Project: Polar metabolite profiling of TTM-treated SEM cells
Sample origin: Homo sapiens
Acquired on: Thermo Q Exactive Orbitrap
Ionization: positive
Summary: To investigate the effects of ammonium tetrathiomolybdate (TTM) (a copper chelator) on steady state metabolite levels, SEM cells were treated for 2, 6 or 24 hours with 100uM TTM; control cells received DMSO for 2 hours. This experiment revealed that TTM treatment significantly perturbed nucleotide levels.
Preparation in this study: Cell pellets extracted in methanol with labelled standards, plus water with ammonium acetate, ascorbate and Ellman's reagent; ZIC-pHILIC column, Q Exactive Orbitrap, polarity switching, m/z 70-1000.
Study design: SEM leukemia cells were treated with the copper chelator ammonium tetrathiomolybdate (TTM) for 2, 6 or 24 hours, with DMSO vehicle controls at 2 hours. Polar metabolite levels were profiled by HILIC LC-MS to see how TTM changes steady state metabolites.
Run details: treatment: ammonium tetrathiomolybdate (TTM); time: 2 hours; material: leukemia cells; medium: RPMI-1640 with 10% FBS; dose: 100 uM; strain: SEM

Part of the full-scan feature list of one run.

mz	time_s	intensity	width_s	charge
174.090	299	1.2e6	20	-
337.032	299	1.0e6	22	1
112.040	302	2.1e6	25	-
188.092	302	1.8e6	30	1
130.050	302	1.3e6	24	-
171.077	303	7.7e6	39	1
230.066	303	1.2e6	29	1
127.087	304	1.2e6	31	-
88.076	305	1.2e6	55	-
111.056	306	1.8e7	20	1
129.066	306	9.7e6	30	-
104.071	306	3.2e6	30	-
215.056	306	1.7e6	28	-
175.072	306	1.1e6	24	-
132.102	307	3.5e7	8	-
130.159	307	1.9e6	68	-
139.120	310	2.3e7	20	-
446.982	310	2.5e6	39	-
141.066	311	3.5e6	22	-
133.106	311	2.4e6	21	-
187.072	311	1.8e6	48	-
230.114	311	1.4e6	20	-
159.077	314	3.3e7	18	1
86.060	317	1.4e6	29	-
206.103	318	2.2e6	25	1
204.124	319	1.7e7	20	1
445.979	319	1.5e7	41	-
232.082	319	2.3e6	40	-
447.974	319	1.9e6	38	-
450.935	319	1.8e6	24	-
225.087	319	1.5e6	21	1
79.021	319	1.3e6	49	-
250.093	320	1.6e6	23	-
284.077	320	1.3e6	20	1
158.118	320	1.2e6	43	-
239.140	320	1.0e6	79	-
176.092	321	1.4e6	21	-
186.077	324	8.5e6	22	1
168.066	324	1.8e6	25	1
192.087	326	1.7e7	32	-
418.962	326	3.2e6	97	1
144.085	326	1.2e6	47	-
217.119	327	1.4e6	20	1
102.055	329	3.1e6	8	-
193.091	329	1.4e6	32	-
106.087	329	1.1e6	20	-
86.097	335	1.0e7	22	-
92.110	336	4.5e6	22	-
118.087	337	1.1e8	18	1
217.082	337	2.6e6	20	1
231.098	339	9.7e6	23	-
176.140	341	1.8e6	24	-
113.071	348	6.4e6	29	-
299.124	348	2.8e6	23	1
102.055	349	3.0e7	6	-
133.072	351	5.1e6	16	-
150.059	352	4.1e6	21	1
156.073	354	1.1e7	22	-
138.049	354	3.7e6	23	-
111.092	354	3.5e6	64	-
275.124	354	2.8e6	32	1
317.135	354	1.0e6	25	-
209.093	354	1.0e6	18	1
188.071	357	2.9e6	23	1
205.098	357	2.2e6	23	-
90.055	357	1.9e6	38	-
102.055	358	5.5e7	12	1
120.066	359	4.7e7	48	-
111.092	359	3.7e6	8	-
548.012	359	2.8e6	20	1
203.103	360	7.2e7	18	1
119.082	360	2.0e6	44	-
221.114	360	1.5e6	29	-
138.077	362	1.1e6	40	-
121.069	363	2.3e6	48	-
72.045	363	1.2e6	48	-
84.045	366	1.7e6	43	-
102.055	367	5.9e7	15	1
222.098	368	1.2e7	24	1
111.092	370	4.0e6	12	-
167.155	370	1.7e6	163	-
516.040	370	1.1e6	46	1
230.103	370	1.1e6	25	-
102.055	375	4.9e7	16	-
159.077	375	3.7e7	17	1
123.056	375	3.0e6	17	1
141.066	377	3.0e7	17	1
814.936	377	2.7e6	100	-
276.108	383	1.5e6	45	-
234.078	388	1.2e6	59	-
205.105	392	1.7e6	19	-
280.139	392	1.4e6	13	1
436.144	392	1.1e6	9	1
198.077	393	2.0e6	10	1
227.103	393	1.4e6	23	1
226.072	394	3.3e6	9	1
230.066	395	2.0e6	12	1
286.093	395	1.5e6	10	1
260.077	396	1.3e7	8	1
139.123	396	7.7e6	241	-
143.046	396	1.2e6	9	-
318.130	396	1.1e6	8	1
154.050	397	2.2e7	9	1
149.071	397	3.6e6	9	-
126.055	397	2.8e6	9	1
125.035	397	1.1e6	12	-
185.056	400	3.0e6	10	1
122.024	400	1.4e6	13	-
184.181	400	1.2e6	206	-
168.030	401	3.3e6	13	1
231.098	401	2.4e6	29	1
156.066	402	1.3e6	24	-
139.051	404	1.2e7	20	1
183.077	404	2.8e6	21	1
218.114	404	1.2e6	16	-
231.109	405	2.7e6	20	1
191.103	405	1.2e6	27	-
292.115	407	1.8e6	16	1
157.061	408	1.9e7	18	1
132.066	408	3.0e6	23	-
150.077	408	2.7e6	23	-
140.035	409	2.0e6	10	-
215.103	411	1.6e6	16	1
118.087	412	9.1e6	66	1
124.100	412	4.2e6	14	-
129.066	412	3.8e6	30	-
77.091	412	1.1e6	13	-
72.081	412	1.1e6	19	-
222.098	415	1.5e7	22	1
246.098	416	2.4e6	30	1
244.080	416	1.6e6	20	-
278.124	417	1.5e6	15	1
182.166	417	1.1e6	191	-
213.088	419	1.0e7	16	1
74.097	419	3.8e6	46	-
169.098	419	2.2e6	15	1
116.067	422	1.0e6	10	-
116.075	424	1.4e6	16	1
116.071	426	1.9e8	17	1
122.085	426	2.1e7	17	-
117.074	426	1.1e7	17	1
70.065	426	4.4e6	17	1
241.155	426	1.3e6	20	-
288.120	429	3.0e6	15	1
173.056	431	1.9e7	16	1
158.154	431	4.2e6	128	-
231.109	431	2.6e6	15	-
116.068	431	1.4e6	10	-
247.093	435	8.2e6	18	1
230.078	435	4.4e6	28	1
186.088	437	1.3e6	29	1
206.103	438	1.5e6	16	-
143.155	440	1.0e6	381	-
182.082	441	7.8e6	14	1
290.088	441	2.6e6	22	1
145.100	441	2.6e6	15	-
174.085	441	2.5e6	15	-
136.076	441	2.2e6	15	1
165.055	441	2.0e6	15	1
192.109	442	1.1e7	15	-
187.072	442	8.6e6	21	1
371.124	442	2.0e6	13	1
217.082	444	1.4e7	16	1
111.092	444	4.2e6	173	-
169.061	444	2.0e6	23	1
257.077	444	1.7e6	15	1
337.153	445	1.1e6	18	1
189.088	449	5.0e7	14	1
171.077	449	9.3e6	14	1
153.066	449	3.5e6	14	1
294.083	450	2.0e6	23	-
233.114	450	1.4e6	22	-
227.103	453	1.5e6	15	1
162.113	454	2.7e7	14	1
122.085	454	6.8e6	18	-
113.108	454	3.2e6	161	-
202.072	454	1.7e6	92	-
225.088	454	1.3e6	14	-
255.098	455	1.3e6	25	1
146.118	457	1.5e7	14	1
230.114	457	1.5e6	21	-
274.104	459	9.0e6	20	1
201.088	459	6.6e6	26	1
204.087	459	5.0e6	62	-
278.088	459	2.1e6	52	-
246.109	459	1.3e6	14	-
229.082	460	4.3e6	21	1
236.077	462	1.2e6	22	-
316.103	463	3.7e6	20	1
175.108	465	1.2e6	15	-
122.097	467	2.5e6	76	-
199.108	467	1.9e6	14	-
243.098	468	1.0e7	16	1
249.109	468	3.5e6	14	1
261.109	468	3.0e6	16	1
422.033	468	1.3e6	13	1
224.077	469	2.1e6	12	-
166.054	472	2.0e7	8	-
225.049	476	5.4e6	9	1
166.054	477	2.1e7	11	1
139.051	477	4.4e6	8	1
172.067	477	3.5e6	18	-
149.027	477	2.5e6	20	-
121.040	479	6.2e6	8	1
203.077	479	2.5e6	14	-
149.035	479	2.3e6	15	-
203.059	479	1.8e6	14	-
243.048	479	1.2e6	20	-
271.093	479	1.1e6	49	-
185.064	479	1.0e6	41	-
306.130	482	1.1e6	16	-
203.067	483	3.2e8	16	1
185.056	483	1.2e8	16	1
167.046	483	5.4e7	16	1
137.035	483	3.7e7	15	1
155.046	483	1.5e7	16	1
184.061	483	1.2e7	72	-
139.051	483	5.2e6	10	-
109.040	483	2.6e6	14	-
123.056	483	2.2e6	18	-
199.072	483	2.1e6	22	-
204.064	483	2.0e6	15	-
291.119	483	1.3e6	32	-
162.077	484	9.3e6	20	1
160.061	484	7.0e6	11	1
144.066	484	2.1e6	31	-
128.035	484	1.0e6	17	-
178.072	485	1.0e7	13	1
247.058	485	7.8e6	11	1
252.108	485	3.4e6	61	1
286.093	485	2.4e6	23	-
346.114	485	2.1e6	28	-
314.054	485	2.0e6	11	-
186.040	485	1.9e6	24	-
248.077	485	1.9e6	18	-
115.123	485	1.4e6	183	-
332.065	485	1.2e6	14	-
328.105	485	1.0e6	21	-
212.096	486	1.7e7	135	-
392.120	486	9.4e6	24	1
102.055	486	6.1e6	18	1
323.013	486	4.0e6	11	1
171.113	486	4.0e6	87	1
262.093	486	3.6e6	28	-
142.050	486	3.5e6	15	-
293.099	486	3.2e6	14	1
244.082	486	3.0e6	34	-
150.077	486	2.7e6	31	-
104.071	486	2.6e6	24	-
319.006	486	2.1e6	11	1
273.109	486	2.0e6	23	1
347.090	486	1.8e6	20	-
236.077	486	1.6e6	21	-
322.114	486	1.6e6	60	-
334.114	486	1.3e6	40	-
266.088	486	1.3e6	37	-
373.125	486	1.3e6	25	1
306.119	486	1.2e6	52	-
308.098	486	1.1e6	26	-
217.082	487	1.5e7	15	1
234.098	487	7.6e6	34	1
156.030	487	5.5e6	22	1
272.077	487	2.7e6	37	-
130.050	487	2.1e6	29	-
172.061	487	2.1e6	32	-
174.077	487	2.1e6	20	-
216.087	487	1.9e6	26	-
235.093	487	1.4e6	18	-
280.103	487	1.3e6	60	-
297.098	487	1.2e6	18	-
298.095	488	5.4e6	16	1
232.082	488	3.6e6	52	1
292.103	488	3.2e6	68	-
143.046	488	2.6e6	11	-
258.098	488	1.5e6	38	-
208.082	490	1.3e7	33	1
190.072	490	1.1e7	29	1
320.098	490	9.9e6	15	1
214.072	490	5.2e6	31	1
191.067	490	2.9e6	21	1
303.050	490	2.1e6	22	-
302.088	490	1.3e6	29	-
666.134	490	1.1e6	14	1
257.114	494	1.8e6	14	-
223.093	496	2.3e6	16	-
212.056	498	6.8e6	13	1
264.108	498	3.5e6	54	-
252.145	498	2.6e6	14	1
276.108	498	1.8e6	31	-
206.103	498	1.7e6	18	-
294.119	498	1.6e6	44	-
257.066	498	1.5e6	15	-
717.063	498	1.4e6	8	-
259.093	498	1.2e6	32	-
713.069	499	2.8e6	8	-
711.072	499	2.3e6	8	-
715.066	499	2.3e6	8	-
338.051	499	1.5e6	8	-
326.089	499	1.2e6	29	-
340.048	499	1.1e6	8	-
709.075	499	1.1e6	9	-
230.067	500	1.1e6	30	-
219.098	501	5.5e7	14	1
238.093	501	1.1e7	20	1
192.087	501	3.0e6	43	1
304.103	501	2.0e6	49	-
117.114	501	1.0e6	18	-
220.082	502	5.6e6	45	-
274.093	502	2.2e6	36	1
183.077	502	1.3e6	15	-
256.082	505	3.5e6	15	1
260.088	505	1.1e6	15	-
125.076	515	3.5e6	16	-
215.067	515	1.6e6	17	-
441.164	516	1.8e7	16	1
233.077	516	6.4e6	16	1
258.111	518	1.2e8	14	1
74.097	518	6.3e6	97	-
86.060	518	5.0e6	13	1
390.061	518	3.3e6	21	-
74.060	518	1.0e6	17	-
132.066	519	1.0e8	13	1
132.077	519	2.6e7	13	1
222.098	522	1.4e7	15	1
178.071	522	3.9e6	17	1
114.055	522	2.6e6	15	-
277.104	522	1.9e6	17	1
200.056	522	1.9e6	16	-
358.116	522	1.8e6	12	1
363.071	522	1.5e6	12	-
160.061	522	1.2e6	14	-
282.119	523	4.5e6	28	1
242.066	523	1.5e6	30	1
218.114	523	1.3e6	29	-
352.125	523	1.0e6	56	-
90.055	525	7.1e6	13	1
336.091	525	4.6e6	29	-
129.066	525	1.4e6	13	-
333.087	526	3.4e7	29	1
74.097	526	7.4e6	22	-
250.093	526	5.1e6	32	1
408.115	526	2.1e6	23	1
350.109	526	1.3e6	40	-
94.062	526	1.3e6	13	-
268.103	528	8.5e6	26	1
247.093	528	4.0e6	17	1
155.046	528	3.1e6	12	-
173.056	528	2.2e6	14	-
355.069	531	2.1e6	63	-
170.045	531	1.3e6	67	-
170.058	532	6.7e6	20	1
228.111	533	1.9e6	13	-
348.071	534	2.8e6	13	1
664.118	537	7.9e6	14	1
120.066	538	1.2e7	16	1
123.056	538	1.5e6	22	-
146.093	539	8.3e6	14	1
139.123	541	4.8e6	6	-
147.077	543	1.7e8	16	1
130.050	543	1.4e8	16	1
126.022	543	2.0e7	15	1
84.045	543	8.8e6	15	1
171.077	543	3.2e6	18	1
122.097	543	2.6e6	366	-
312.093	543	2.4e6	25	1
101.071	543	2.4e6	17	-
205.130	543	1.7e6	15	1
201.051	543	1.6e6	13	1
169.059	543	1.4e6	17	-
148.074	543	1.2e6	20	-
219.062	543	1.2e6	12	1
249.109	544	5.5e6	22	1
147.071	545	1.3e6	14	-
74.097	546	8.3e6	28	-
102.128	546	1.6e6	104	1
133.061	552	1.1e7	15	1
263.088	553	3.4e6	17	1
342.104	553	1.2e6	15	-
87.056	553	1.1e6	13	-
190.072	554	2.2e6	14	1
90.055	555	2.8e6	14	1
363.093	558	1.0e6	25	-
233.077	561	1.9e6	17	-
104.071	561	1.4e6	27	-
118.087	562	3.9e6	29	1
298.114	563	3.4e6	23	1
290.099	566	3.4e6	14	1
252.108	566	2.0e6	29	-
76.040	566	1.8e6	5	-
192.087	567	5.9e6	29	1
156.077	567	4.8e6	58	-
84.045	568	1.4e7	6	1
106.050	568	6.1e6	16	1
144.066	568	5.0e6	20	1
136.061	568	3.0e6	6	-
148.054	568	1.5e6	7	-
118.079	568	1.2e6	59	-
162.077	569	3.1e7	22	1
180.087	569	7.6e6	21	1
165.088	569	6.8e6	56	-
